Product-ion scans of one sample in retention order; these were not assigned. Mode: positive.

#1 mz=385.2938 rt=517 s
297.2775 → 100
298.2812 → 19
299.2847 → 1
324.3247 → 11
325.3292 → 4
385.2913 → 73

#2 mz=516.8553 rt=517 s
117.0906 → 5
133.0864 → 31
134.0898 → 5
142.9392 → 10
144.0750 → 12
165.0957 → 6
166.0862 → 9
177.1113 → 15
179.1133 → 5
188.1010 → 5
239.1501 → 10
289.1645 → 11
333.1900 → 18
377.2163 → 12
395.3116 → 9
435.2969 → 10
435.3642 → 6
515.2578 → 100

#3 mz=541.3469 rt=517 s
144.0789 → 6
177.1109 → 6
283.2602 → 6
333.1856 → 6
340.3210 → 6
457.3450 → 37
458.3495 → 57
459.3543 → 17
460.3507 → 5
541.3432 → 100

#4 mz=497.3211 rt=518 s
133.0870 → 3
144.0769 → 2
166.0893 → 2
177.1113 → 2
199.0950 → 1
289.1604 → 2
333.1888 → 2
377.2116 → 2
413.3233 → 2
414.3197 → 2
419.2286 → 1
481.2576 → 2
482.2612 → 1
494.3110 → 3
494.8091 → 3
495.3163 → 1
495.8142 → 1
497.3174 → 100

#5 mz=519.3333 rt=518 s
133.0852 → 5
213.1564 → 4
282.2777 → 17
283.2819 → 4
333.1870 → 4
421.2165 → 3
516.3107 → 4
516.8163 → 4
517.2729 → 7
517.3694 → 38
519.3295 → 100

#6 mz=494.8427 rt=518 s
133.0847 → 24
144.0772 → 23
166.0880 → 21
177.1102 → 26
188.1054 → 11
221.1387 → 7
277.1006 → 8
287.1481 → 7
289.1598 → 11
333.1884 → 17
375.2004 → 14
377.2097 → 9
413.3213 → 100
414.3253 → 35
415.3264 → 10
419.2213 → 8
429.2776 → 8
463.2522 → 10

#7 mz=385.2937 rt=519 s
95.0848 → 3
199.1674 → 3
282.2782 → 4
297.2775 → 100
298.2805 → 16
299.2847 → 2
324.3240 → 16
325.3241 → 9
385.2917 → 88

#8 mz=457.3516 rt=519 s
175.1217 → 5
282.2763 → 8
457.3483 → 100

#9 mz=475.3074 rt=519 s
133.0858 → 3
144.0733 → 2
177.1119 → 2
188.1024 → 1
207.0564 → 1
221.1376 → 1
282.2773 → 3
289.1646 → 2
333.1854 → 2
377.2111 → 1
413.2908 → 1
419.2189 → 1
421.2434 → 2
437.2273 → 2
472.3027 → 2
472.7997 → 3
473.3450 → 13
475.3049 → 100

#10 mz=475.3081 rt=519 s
133.0861 → 3
144.0767 → 2
166.0922 → 1
177.1123 → 2
221.1391 → 1
261.1287 → 1
282.2774 → 6
283.2794 → 2
289.1596 → 3
333.1889 → 2
337.1634 → 2
377.2101 → 2
391.1895 → 1
472.2975 → 3
472.7980 → 4
473.3423 → 10
473.8018 → 2
475.3052 → 100

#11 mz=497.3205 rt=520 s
133.0835 → 3
144.0773 → 6
289.1619 → 3
333.1849 → 5
367.1839 → 4
377.2138 → 4
414.3298 → 8
415.3351 → 4
494.3033 → 8
494.8171 → 4
497.3166 → 100

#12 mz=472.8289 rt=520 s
133.0842 → 100
144.0775 → 45
166.0891 → 31
177.1095 → 48
189.0432 → 21
221.1398 → 23
282.2844 → 31
311.2932 → 42
331.1685 → 23
333.1879 → 91
375.1958 → 21
377.2166 → 24
385.2467 → 18
399.2737 → 19
421.2433 → 35
437.2245 → 27
450.2739 → 21
471.2296 → 35

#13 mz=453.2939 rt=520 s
133.0852 → 4
144.0757 → 3
177.1125 → 2
233.0712 → 2
277.0989 → 2
377.2174 → 2
437.2383 → 3
450.2763 → 2
450.7849 → 4
453.2910 → 100

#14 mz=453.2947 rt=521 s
133.0854 → 3
173.0787 → 2
175.1189 → 2
177.1109 → 3
184.0465 → 2
189.0375 → 2
251.0786 → 2
333.1895 → 2
377.2139 → 2
419.2188 → 2
450.2816 → 4
450.7851 → 4
453.2914 → 100

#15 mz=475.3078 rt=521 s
144.0694 → 5
177.1080 → 5
282.2778 → 4
311.2910 → 18
312.2974 → 4
377.2122 → 6
472.2957 → 5
472.8000 → 5
473.3406 → 34
475.3040 → 100

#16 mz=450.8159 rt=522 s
133.0861 → 91
144.0783 → 64
177.1091 → 100
189.0387 → 73
289.1637 → 79
333.1892 → 68
369.2935 → 58
377.2118 → 90
421.2429 → 53
437.2337 → 57

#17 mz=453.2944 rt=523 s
450.2853 → 14
453.2914 → 100

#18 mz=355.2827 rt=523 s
297.2781 → 5
320.3325 → 6
338.3394 → 16
339.3432 → 7
353.3483 → 16
355.2813 → 100

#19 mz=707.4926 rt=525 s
133.0846 → 1
707.4913 → 100

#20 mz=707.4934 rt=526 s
707.4905 → 100

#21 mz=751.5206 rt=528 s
747.9764 → 1
751.5153 → 100

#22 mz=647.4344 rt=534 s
184.0729 → 6
199.0906 → 4
255.2310 → 3
528.4058 → 4
576.4228 → 4
645.4059 → 4
647.4319 → 100

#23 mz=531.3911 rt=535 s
531.3885 → 100

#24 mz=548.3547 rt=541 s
133.0856 → 6
144.0768 → 4
166.0859 → 5
177.1089 → 3
178.1134 → 3
333.1892 → 4
375.1879 → 4
545.3987 → 10
546.4031 → 10
548.3513 → 100

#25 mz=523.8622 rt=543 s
133.0899 → 100
144.0790 → 90
177.1097 → 59
221.1372 → 51
333.1833 → 98
421.2406 → 74
522.3311 → 59

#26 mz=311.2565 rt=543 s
311.2524 → 100

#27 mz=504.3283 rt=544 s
133.0857 → 9
144.0784 → 3
166.0946 → 2
177.1105 → 4
289.1652 → 2
333.1862 → 3
481.2599 → 3
501.3192 → 2
501.3703 → 6
501.8220 → 4
502.3196 → 3
502.3737 → 5
504.3270 → 100

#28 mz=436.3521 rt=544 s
393.3440 → 17
436.3492 → 100

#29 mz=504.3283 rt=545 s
133.0860 → 5
144.0758 → 4
166.0921 → 2
177.1119 → 3
377.2087 → 3
421.2475 → 3
501.3226 → 5
501.3718 → 15
501.8130 → 2
502.3210 → 5
502.3745 → 6
504.3236 → 100

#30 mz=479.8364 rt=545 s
133.0870 → 77
134.0832 → 29
144.0758 → 100
166.0864 → 25
177.1113 → 77
178.1151 → 29
188.1022 → 19
210.1117 → 19
217.1061 → 20
221.1339 → 28
289.1619 → 25
333.1867 → 51
377.2116 → 60
385.2578 → 20
413.2791 → 20
429.2831 → 23
437.2384 → 19

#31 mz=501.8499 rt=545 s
144.0744 → 68
166.0893 → 55
177.1120 → 100
331.1557 → 52
333.1875 → 97
377.2191 → 90
479.8065 → 50
499.3299 → 46
499.3723 → 77

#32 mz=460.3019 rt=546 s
133.0856 → 6
144.0746 → 3
166.0868 → 4
177.1103 → 5
324.3232 → 4
333.1868 → 4
457.2935 → 5
457.3401 → 6
457.7925 → 8
458.2959 → 3
458.3491 → 4
460.2989 → 100

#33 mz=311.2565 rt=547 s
311.2523 → 100

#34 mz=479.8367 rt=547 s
133.0861 → 58
144.0756 → 56
166.0902 → 53
177.1118 → 100
210.1190 → 57
289.1618 → 46
333.1852 → 68
377.2105 → 36

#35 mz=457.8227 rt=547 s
133.0857 → 63
134.0893 → 44
144.0762 → 100
166.0871 → 68
177.1120 → 71
178.1138 → 48
233.0664 → 80
289.1652 → 67
333.1836 → 98
337.3101 → 71
377.2143 → 64
393.2208 → 60
435.2779 → 90
437.2305 → 80

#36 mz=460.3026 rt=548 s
133.0860 → 4
333.1910 → 3
339.3161 → 3
377.2103 → 4
457.2912 → 5
457.3471 → 6
457.7891 → 2
458.3556 → 3
458.7977 → 3
460.2984 → 100

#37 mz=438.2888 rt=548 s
133.0854 → 16
142.9386 → 13
435.2777 → 15
435.7782 → 18
436.3476 → 21
438.2860 → 100

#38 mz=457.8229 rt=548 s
133.0841 → 96
144.0775 → 48
177.1099 → 48
221.1341 → 53
277.0961 → 57
333.1877 → 38
337.3061 → 100
338.3116 → 40
413.2849 → 50

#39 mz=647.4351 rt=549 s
645.4559 → 7
647.4305 → 100

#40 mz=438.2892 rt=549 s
121.1025 → 7
133.0851 → 6
251.0797 → 7
277.0943 → 7
377.2122 → 6
413.7701 → 7
435.2741 → 17
435.7793 → 11
436.7809 → 9
438.2875 → 100

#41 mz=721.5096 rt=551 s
719.9394 → 1
721.5052 → 100

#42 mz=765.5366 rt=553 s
765.5327 → 100
765.9728 → 1

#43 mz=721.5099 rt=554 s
721.5076 → 100
721.9186 → 1

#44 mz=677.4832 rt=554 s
177.1098 → 1
677.4816 → 100

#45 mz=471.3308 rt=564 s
413.3258 → 2
469.3134 → 10
471.3284 → 100

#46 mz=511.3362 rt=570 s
133.0892 → 11
144.0750 → 9
177.1122 → 7
221.1420 → 5
333.1829 → 7
397.2679 → 8
511.3336 → 100

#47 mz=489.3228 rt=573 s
133.0840 → 4
144.0728 → 5
188.1015 → 4
334.1941 → 4
486.8226 → 5
487.3580 → 6
489.3210 → 100

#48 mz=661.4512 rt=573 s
659.4390 → 3
661.4495 → 100

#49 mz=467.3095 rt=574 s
133.0850 → 9
166.0955 → 4
177.1106 → 5
465.8018 → 4
467.3062 → 100

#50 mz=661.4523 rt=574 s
133.0847 → 3
659.4296 → 6
661.4493 → 100

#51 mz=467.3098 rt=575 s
457.3086 → 7
464.7860 → 6
467.3086 → 100

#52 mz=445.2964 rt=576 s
442.7889 → 14
443.3334 → 31
445.2935 → 100

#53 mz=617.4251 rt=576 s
557.4008 → 1
615.4014 → 2
617.4217 → 100

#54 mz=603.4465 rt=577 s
601.4125 → 4
603.4421 → 100

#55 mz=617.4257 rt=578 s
615.4099 → 4
617.4236 → 100

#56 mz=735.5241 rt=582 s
133.0849 → 1
735.5220 → 100

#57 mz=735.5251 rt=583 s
733.4478 → 2
735.5206 → 100

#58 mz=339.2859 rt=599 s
339.2831 → 100

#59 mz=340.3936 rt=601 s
339.2816 → 13
340.3920 → 100

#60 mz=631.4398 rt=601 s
629.4158 → 3
631.4368 → 100

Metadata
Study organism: Homo sapiens
Instrument: maXis
Sample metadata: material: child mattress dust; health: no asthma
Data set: Mattress Dust
Tags: asthma
MassIVE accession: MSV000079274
